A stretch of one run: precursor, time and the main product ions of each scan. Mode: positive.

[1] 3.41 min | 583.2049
mz = [135.080, 244.040, 371.081, 416.137, 420.219, 449.498, 463.248, 464.239, 483.264, 583.198]
relInt = [4, 3, 3, 3, 4, 4, 13, 5, 4, 100]

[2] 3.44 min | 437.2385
mz = [186.107, 226.012, 250.027, 276.071, 378.029, 413.494, 418.028, 418.503, 427.029, 437.236]
relInt = [5, 6, 5, 5, 7, 5, 14, 5, 5, 100]

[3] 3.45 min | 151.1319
mz = [108.082, 110.010, 115.041, 120.079, 134.095, 135.104, 136.107, 141.026, 141.043, 151.130]
relInt = [23, 11, 14, 28, 61, 100, 27, 11, 13, 69]

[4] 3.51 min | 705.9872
mz = [237.147, 437.428, 509.517, 517.995, 560.464, 564.273, 566.137, 621.858, 644.010, 705.978]
relInt = [12, 12, 14, 12, 16, 14, 12, 14, 100, 18]

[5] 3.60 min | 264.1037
mz = [151.050, 160.053, 169.059, 174.992, 199.060, 210.029, 218.083, 245.122, 262.098, 264.100]
relInt = [8, 11, 8, 6, 7, 6, 8, 6, 14, 100]

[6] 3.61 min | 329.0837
mz = [159.005, 166.034, 177.023, 246.084, 283.072, 301.086, 302.087, 319.095, 327.101, 327.228]
relInt = [13, 12, 10, 16, 33, 100, 13, 20, 10, 11]

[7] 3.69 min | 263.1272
mz = [152.943, 160.033, 164.985, 180.048, 216.124, 217.023, 217.152, 221.084, 237.108, 263.126]
relInt = [10, 12, 20, 11, 10, 10, 11, 14, 10, 100]

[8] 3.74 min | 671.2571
mz = [127.032, 130.064, 183.092, 303.092, 351.895, 424.998, 425.099, 518.011, 625.028, 671.252]
relInt = [10, 9, 11, 9, 9, 10, 15, 9, 9, 100]

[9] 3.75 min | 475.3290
mz = [235.097, 240.126, 245.126, 246.128, 301.087, 365.071, 405.048, 452.553, 453.054, 475.325]
relInt = [7, 7, 8, 9, 12, 7, 8, 10, 11, 100]

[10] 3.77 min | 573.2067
mz = [283.075, 284.081, 301.085, 302.087, 319.096, 329.080, 330.084, 347.090, 348.093, 527.196]
relInt = [72, 17, 89, 25, 78, 100, 28, 87, 18, 15]

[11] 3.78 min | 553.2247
mz = [264.101, 306.121, 307.106, 309.099, 325.115, 327.108, 371.109, 533.212, 551.222, 553.219]
relInt = [15, 45, 19, 31, 18, 73, 17, 19, 88, 100]

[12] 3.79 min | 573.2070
mz = [283.075, 284.078, 301.086, 302.086, 319.095, 320.093, 329.079, 330.081, 347.090, 527.197]
relInt = [62, 15, 45, 17, 52, 9, 100, 18, 64, 26]

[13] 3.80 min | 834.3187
mz = [283.072, 317.058, 319.095, 345.052, 346.068, 364.082, 365.087, 543.166, 590.190, 591.199]
relInt = [17, 24, 32, 25, 45, 64, 20, 19, 100, 20]

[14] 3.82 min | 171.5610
mz = [129.051, 132.005, 136.007, 137.047, 138.064, 142.041, 152.046, 160.052, 161.054, 169.057]
relInt = [17, 25, 17, 17, 17, 29, 18, 100, 16, 57]

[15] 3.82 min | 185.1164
mz = [91.053, 129.052, 138.064, 141.959, 151.046, 159.042, 160.051, 169.057, 183.091, 185.114]
relInt = [26, 20, 12, 27, 22, 14, 100, 57, 17, 57]

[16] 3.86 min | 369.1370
mz = [233.074, 283.074, 283.113, 301.085, 318.169, 318.669, 329.173, 349.001, 367.124, 369.133]
relInt = [9, 9, 7, 9, 9, 10, 8, 8, 9, 100]

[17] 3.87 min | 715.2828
mz = [250.963, 341.229, 363.013, 369.970, 473.078, 539.916, 595.331, 597.155, 615.363, 715.278]
relInt = [7, 7, 7, 8, 7, 8, 20, 7, 7, 100]

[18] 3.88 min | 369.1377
mz = [204.008, 210.916, 225.089, 250.049, 325.144, 332.855, 339.004, 339.984, 347.121, 359.243]
relInt = [34, 33, 31, 34, 37, 32, 100, 31, 31, 34]

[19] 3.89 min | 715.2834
mz = [173.932, 217.052, 242.086, 253.945, 459.537, 510.002, 514.452, 622.025, 644.018, 715.278]
relInt = [15, 16, 17, 19, 14, 18, 15, 24, 23, 100]

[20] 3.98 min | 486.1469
mz = [177.006, 211.043, 215.086, 277.136, 406.182, 424.518, 426.994, 435.175, 435.672, 440.134]
relInt = [55, 59, 59, 78, 57, 77, 65, 93, 100, 60]

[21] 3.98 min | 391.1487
mz = [287.137, 340.176, 340.681, 341.179, 349.005, 353.109, 359.005, 360.009, 389.190, 391.146]
relInt = [7, 16, 11, 7, 10, 8, 8, 11, 9, 100]

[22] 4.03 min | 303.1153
mz = [116.072, 130.063, 185.074, 187.012, 219.053, 219.941, 262.260, 279.188, 284.136, 303.111]
relInt = [34, 58, 32, 31, 35, 33, 34, 32, 34, 100]

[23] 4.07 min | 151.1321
mz = [91.059, 110.976, 112.967, 119.020, 120.079, 134.095, 135.104, 136.107, 137.062, 151.133]
relInt = [7, 8, 7, 7, 12, 33, 100, 11, 9, 17]

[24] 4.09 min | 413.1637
mz = [173.049, 187.099, 189.048, 227.022, 276.004, 362.187, 388.290, 397.176, 411.145, 413.160]
relInt = [8, 9, 8, 9, 8, 17, 9, 8, 26, 100]

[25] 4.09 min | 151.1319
mz = [97.969, 120.082, 132.000, 132.085, 134.097, 134.946, 135.103, 136.106, 138.087, 151.132]
relInt = [8, 17, 18, 10, 61, 9, 100, 28, 8, 33]

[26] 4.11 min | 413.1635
mz = [151.036, 202.957, 362.191, 362.694, 363.195, 370.005, 370.200, 410.161, 410.653, 413.159]
relInt = [7, 6, 7, 7, 9, 6, 7, 10, 14, 100]

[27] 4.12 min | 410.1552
mz = [209.127, 233.069, 234.076, 277.096, 288.982, 339.232, 351.197, 362.193, 362.691, 410.152]
relInt = [18, 28, 26, 25, 15, 16, 17, 47, 23, 100]

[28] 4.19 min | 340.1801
mz = [98.974, 144.074, 163.077, 168.023, 175.941, 257.104, 279.085, 299.138, 320.158, 340.177]
relInt = [12, 13, 20, 12, 13, 12, 13, 14, 12, 100]

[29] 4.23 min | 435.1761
mz = [237.068, 281.053, 361.074, 378.099, 384.204, 385.214, 395.204, 432.665, 433.157, 435.172]
relInt = [10, 10, 11, 10, 14, 12, 11, 18, 16, 100]

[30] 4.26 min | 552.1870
mz = [142.933, 308.997, 422.028, 428.200, 492.210, 501.211, 501.708, 548.976, 549.159, 552.182]
relInt = [16, 16, 14, 15, 20, 23, 16, 15, 21, 100]

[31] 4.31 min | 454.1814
mz = [145.015, 239.091, 251.078, 277.100, 280.086, 370.165, 406.218, 406.717, 414.203, 454.180]
relInt = [22, 15, 24, 22, 14, 22, 57, 58, 23, 100]

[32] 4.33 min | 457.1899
mz = [249.109, 251.133, 404.976, 406.114, 406.217, 406.717, 407.222, 454.189, 454.684, 457.184]
relInt = [10, 10, 9, 11, 16, 16, 11, 10, 9, 100]

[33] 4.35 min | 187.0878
mz = [114.023, 118.941, 125.099, 132.047, 142.063, 155.082, 159.094, 160.072, 161.059, 187.086]
relInt = [5, 5, 8, 8, 6, 5, 14, 8, 6, 100]

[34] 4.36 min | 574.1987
mz = [227.103, 331.091, 332.102, 492.713, 514.716, 523.222, 523.720, 524.227, 572.022, 574.193]
relInt = [12, 22, 18, 13, 21, 52, 26, 20, 16, 100]

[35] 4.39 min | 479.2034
mz = [251.078, 277.094, 414.195, 428.233, 428.729, 429.232, 476.193, 476.691, 477.196, 479.199]
relInt = [3, 4, 5, 15, 11, 7, 14, 12, 4, 100]

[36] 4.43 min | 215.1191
mz = [101.068, 128.988, 151.100, 170.095, 171.062, 197.080, 198.079, 199.093, 211.011, 215.118]
relInt = [12, 14, 11, 11, 11, 12, 13, 11, 12, 100]

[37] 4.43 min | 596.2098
mz = [388.043, 478.108, 531.180, 545.239, 545.740, 554.113, 554.230, 556.232, 593.175, 596.207]
relInt = [10, 9, 9, 22, 24, 11, 9, 10, 17, 100]

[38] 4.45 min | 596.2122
mz = [332.997, 339.991, 440.493, 505.267, 509.207, 511.860, 545.739, 556.735, 594.702, 596.206]
relInt = [14, 14, 14, 19, 17, 18, 33, 15, 14, 100]

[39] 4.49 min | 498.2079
mz = [115.035, 144.924, 232.121, 233.066, 251.086, 326.138, 450.244, 450.746, 462.258, 498.205]
relInt = [13, 13, 13, 19, 12, 13, 100, 41, 15, 86]

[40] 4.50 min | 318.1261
mz = [132.001, 171.092, 181.072, 182.084, 201.071, 235.077, 237.007, 273.121, 274.130, 318.122]
relInt = [12, 24, 13, 19, 12, 12, 12, 15, 16, 100]

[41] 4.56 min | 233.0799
mz = [115.952, 118.064, 143.965, 148.002, 155.002, 171.094, 194.001, 208.133, 231.070, 233.077]
relInt = [9, 11, 9, 9, 9, 9, 9, 10, 9, 100]

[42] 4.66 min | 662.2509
mz = [491.534, 567.672, 611.278, 611.772, 612.284, 616.934, 659.241, 659.743, 659.980, 662.248]
relInt = [23, 23, 81, 23, 54, 23, 32, 22, 98, 100]

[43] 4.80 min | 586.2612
mz = [111.044, 347.044, 529.273, 529.777, 535.827, 538.301, 538.794, 546.843, 584.020, 586.253]
relInt = [28, 29, 31, 31, 34, 81, 72, 30, 35, 100]

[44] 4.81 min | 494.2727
mz = [133.081, 242.892, 276.157, 304.185, 483.259, 483.291, 483.779, 491.264, 492.245, 494.269]
relInt = [10, 6, 7, 6, 6, 6, 8, 7, 5, 100]

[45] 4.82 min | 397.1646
mz = [149.013, 154.119, 203.925, 262.103, 335.146, 353.109, 366.849, 374.655, 377.007, 397.161]
relInt = [24, 18, 16, 16, 23, 22, 18, 20, 28, 100]

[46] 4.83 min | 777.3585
mz = [144.075, 192.078, 242.975, 380.863, 473.160, 525.462, 540.000, 605.985, 644.010, 777.353]
relInt = [11, 9, 9, 9, 11, 10, 11, 9, 11, 100]

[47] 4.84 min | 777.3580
mz = [157.084, 306.079, 341.119, 402.944, 427.187, 468.161, 509.953, 709.024, 751.365, 777.354]
relInt = [11, 10, 10, 10, 10, 10, 11, 11, 10, 100]

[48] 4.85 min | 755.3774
mz = [144.087, 211.121, 231.909, 273.119, 280.133, 311.114, 445.228, 601.086, 680.043, 755.372]
relInt = [14, 16, 15, 29, 15, 17, 16, 17, 18, 100]

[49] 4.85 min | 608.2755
mz = [135.087, 363.122, 501.463, 560.312, 560.810, 561.315, 561.648, 568.291, 568.778, 608.266]
relInt = [13, 14, 15, 100, 35, 21, 13, 17, 17, 81]

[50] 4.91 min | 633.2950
mz = [156.133, 233.068, 357.013, 441.292, 582.322, 582.824, 583.323, 590.801, 630.784, 633.286]
relInt = [7, 6, 6, 7, 25, 20, 8, 9, 10, 100]

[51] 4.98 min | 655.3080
mz = [251.078, 604.333, 604.837, 612.315, 652.292, 652.782, 652.824, 653.292, 653.797, 655.304]
relInt = [24, 44, 42, 12, 31, 17, 24, 19, 12, 100]

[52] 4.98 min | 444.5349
mz = [146.057, 172.116, 189.042, 195.057, 288.029, 385.191, 385.425, 417.885, 419.204, 442.517]
relInt = [41, 40, 44, 39, 66, 42, 47, 40, 45, 100]

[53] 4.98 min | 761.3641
mz = [257.069, 372.156, 401.284, 588.052, 629.575, 660.583, 670.115, 677.974, 681.900, 761.358]
relInt = [11, 12, 11, 12, 17, 14, 14, 18, 24, 100]

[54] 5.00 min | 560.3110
mz = [140.142, 232.133, 350.089, 351.086, 352.082, 430.148, 433.154, 557.831, 558.319, 560.307]
relInt = [20, 7, 11, 9, 7, 14, 7, 10, 8, 100]

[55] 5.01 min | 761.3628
mz = [433.065, 467.468, 493.032, 631.603, 674.083, 677.984, 682.892, 692.299, 734.359, 761.358]
relInt = [7, 8, 9, 7, 7, 8, 7, 8, 7, 100]

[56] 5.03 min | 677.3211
mz = [107.966, 430.509, 582.054, 623.050, 626.343, 626.844, 674.308, 674.804, 675.302, 677.316]
relInt = [8, 7, 7, 8, 13, 8, 17, 10, 14, 100]

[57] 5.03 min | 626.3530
mz = [262.132, 311.939, 394.967, 395.033, 397.035, 413.040, 541.004, 622.031, 623.029, 624.031]
relInt = [6, 7, 9, 26, 12, 7, 12, 10, 100, 34]

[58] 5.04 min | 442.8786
mz = [106.905, 108.904, 273.889, 275.888, 276.891, 277.885, 291.901, 293.900, 440.868, 442.874]
relInt = [19, 48, 100, 97, 16, 32, 81, 72, 31, 43]

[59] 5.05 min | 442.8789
mz = [106.902, 108.906, 273.891, 274.894, 275.890, 276.893, 291.904, 293.900, 294.831, 341.027]
relInt = [28, 36, 67, 17, 99, 16, 66, 100, 17, 15]

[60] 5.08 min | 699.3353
mz = [389.167, 644.007, 648.359, 648.754, 648.855, 649.853, 696.322, 696.828, 697.309, 699.333]
relInt = [25, 29, 32, 20, 29, 21, 22, 18, 24, 100]

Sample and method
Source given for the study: mixed oral bacterial isolates
Mass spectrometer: maXis
Material: biofilm extract
Project: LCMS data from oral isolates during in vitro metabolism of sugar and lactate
